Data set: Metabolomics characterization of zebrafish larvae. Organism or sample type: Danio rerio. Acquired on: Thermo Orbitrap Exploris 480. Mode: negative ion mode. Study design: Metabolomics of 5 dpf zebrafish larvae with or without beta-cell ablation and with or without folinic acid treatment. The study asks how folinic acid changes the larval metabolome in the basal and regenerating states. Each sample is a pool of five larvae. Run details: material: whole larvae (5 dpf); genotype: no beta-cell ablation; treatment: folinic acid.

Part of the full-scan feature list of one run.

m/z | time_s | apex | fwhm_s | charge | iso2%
103.015 | 310 | 9.6e4 | 5 | - | -
143.039 | 310 | 1.0e5 | 4 | - | -
148.062 | 310 | 9.9e4 | 25 | - | -
116.929 | 311 | 4.4e5 | 4 | - | -
99.009 | 311 | 4.2e5 | 10 | - | -
95.025 | 311 | 3.0e5 | 30 | - | -
192.990 | 311 | 7.4e4 | 16 | - | -
245.114 | 311 | 5.5e4 | 24 | - | -
228.062 | 313 | 6.6e4 | 13 | - | -
200.019 | 313 | 5.9e4 | 19 | - | -
220.065 | 314 | 8.5e4 | 20 | - | -
111.009 | 314 | 1.6e5 | 24 | - | -
747.565 | 314 | 1.4e5 | 25 | - | -
107.054 | 314 | 1.2e5 | 16 | - | -
833.544 | 314 | 7.7e4 | 29 | - | -
77.015 | 314 | 7.3e4 | 80 | - | -
293.052 | 314 | 6.8e4 | 15 | - | -
79.030 | 315 | 5.3e5 | 7 | - | -
143.033 | 315 | 4.3e5 | 18 | - | -
171.008 | 315 | 2.8e5 | 15 | - | -
173.005 | 315 | 1.3e5 | 20 | - | -
136.029 | 315 | 1.1e5 | 16 | - | -
227.104 | 316 | 1.4e5 | 19 | - | -
99.030 | 316 | 1.3e5 | 18 | - | -
143.039 | 316 | 1.3e5 | 15 | - | -
291.099 | 316 | 1.0e5 | 24 | - | -
180.013 | 316 | 8.8e4 | 17 | - | -
171.030 | 316 | 5.5e4 | 11 | - | -
814.516 | 316 | 8.2e4 | 44 | - | -
115.040 | 318 | 6.7e4 | 12 | - | -
181.072 | 318 | 5.9e4 | 16 | - | -
744.566 | 319 | 3.3e5 | 37 | 1 | -
180.034 | 319 | 9.5e4 | 12 | - | -
352.043 | 319 | 7.2e4 | 22 | - | -
171.043 | 319 | 6.3e4 | 12 | - | -
79.030 | 321 | 4.6e5 | 5 | - | -
104.025 | 321 | 4.2e5 | 83 | - | -
102.010 | 321 | 2.5e5 | 71 | - | -
330.061 | 321 | 1.6e5 | 13 | - | -
204.023 | 321 | 6.0e4 | 19 | - | -
362.072 | 321 | 6.0e4 | 13 | - | -
116.929 | 321 | 3.9e5 | 3 | - | -
99.009 | 321 | 3.7e5 | 18 | - | -
332.058 | 321 | 6.2e4 | 17 | - | -
230.065 | 321 | 6.0e4 | 24 | - | -
178.072 | 323 | 1.0e5 | 18 | - | -
281.036 | 323 | 7.3e4 | 19 | - | -
113.989 | 323 | 7.1e4 | 7 | - | -
589.176 | 323 | 1.4e5 | 9 | 1 | -
748.568 | 323 | 1.3e5 | 24 | - | -
239.078 | 324 | 6.5e4 | 10 | - | -
216.053 | 324 | 6.0e4 | 18 | - | -
116.929 | 325 | 4.4e5 | 34 | - | -
235.046 | 325 | 2.6e5 | 37 | - | -
261.128 | 325 | 1.5e5 | 18 | - | -
279.039 | 325 | 1.5e5 | 23 | - | -
141.989 | 325 | 1.3e5 | 14 | - | -
314.208 | 325 | 9.1e4 | 10 | - | -
394.100 | 325 | 8.6e4 | 9 | - | -
234.048 | 325 | 6.4e4 | 13 | - | -
826.552 | 325 | 1.3e5 | 24 | 1 | -
252.063 | 325 | 1.0e5 | 19 | - | -
529.155 | 325 | 8.6e4 | 17 | - | -
89.007 | 326 | 2.1e5 | 11 | - | -
92.034 | 327 | 3.5e5 | 4 | - | -
105.044 | 328 | 5.7e4 | 15 | - | -
73.030 | 329 | 1.7e5 | 15 | - | -
761.581 | 329 | 1.2e5 | 10 | - | -
236.058 | 329 | 1.1e5 | 3 | - | -
305.070 | 329 | 1.1e5 | 14 | - | -
254.087 | 329 | 3.7e5 | 22 | - | -
825.547 | 329 | 3.1e5 | 24 | - | -
235.060 | 329 | 1.6e5 | 23 | - | -
666.086 | 329 | 1.2e5 | 149 | 1 | -
253.083 | 329 | 7.9e4 | 20 | - | -
234.079 | 329 | 7.0e4 | 24 | - | -
297.059 | 329 | 6.7e4 | 27 | - | -
192.053 | 330 | 1.3e5 | 24 | - | -
362.108 | 330 | 6.4e4 | 10 | - | -
104.043 | 331 | 2.4e5 | 29 | - | -
135.042 | 331 | 8.3e4 | 3 | - | -
296.035 | 331 | 6.2e4 | 26 | - | -
243.062 | 331 | 4.6e5 | 22 | 1 | -
236.066 | 331 | 3.3e5 | 17 | - | -
290.063 | 331 | 1.6e5 | 20 | - | -
299.075 | 331 | 1.1e5 | 22 | - | -
218.068 | 331 | 9.9e4 | 21 | - | -
270.040 | 331 | 7.8e4 | 17 | - | -
844.561 | 331 | 6.4e4 | 14 | - | -
815.518 | 331 | 5.5e4 | 9 | - | -
410.095 | 332 | 8.6e4 | 27 | - | -
422.114 | 333 | 9.0e4 | 23 | - | -
238.065 | 333 | 7.1e4 | 24 | - | -
333.094 | 333 | 6.2e4 | 7 | - | -
822.548 | 333 | 4.8e5 | 35 | - | -
471.149 | 333 | 3.6e5 | 21 | - | -
838.560 | 333 | 2.2e5 | 23 | 1 | -
274.053 | 333 | 1.8e5 | 26 | - | -
495.147 | 333 | 1.4e5 | 9 | 1 | -
798.548 | 333 | 6.8e4 | 26 | - | -
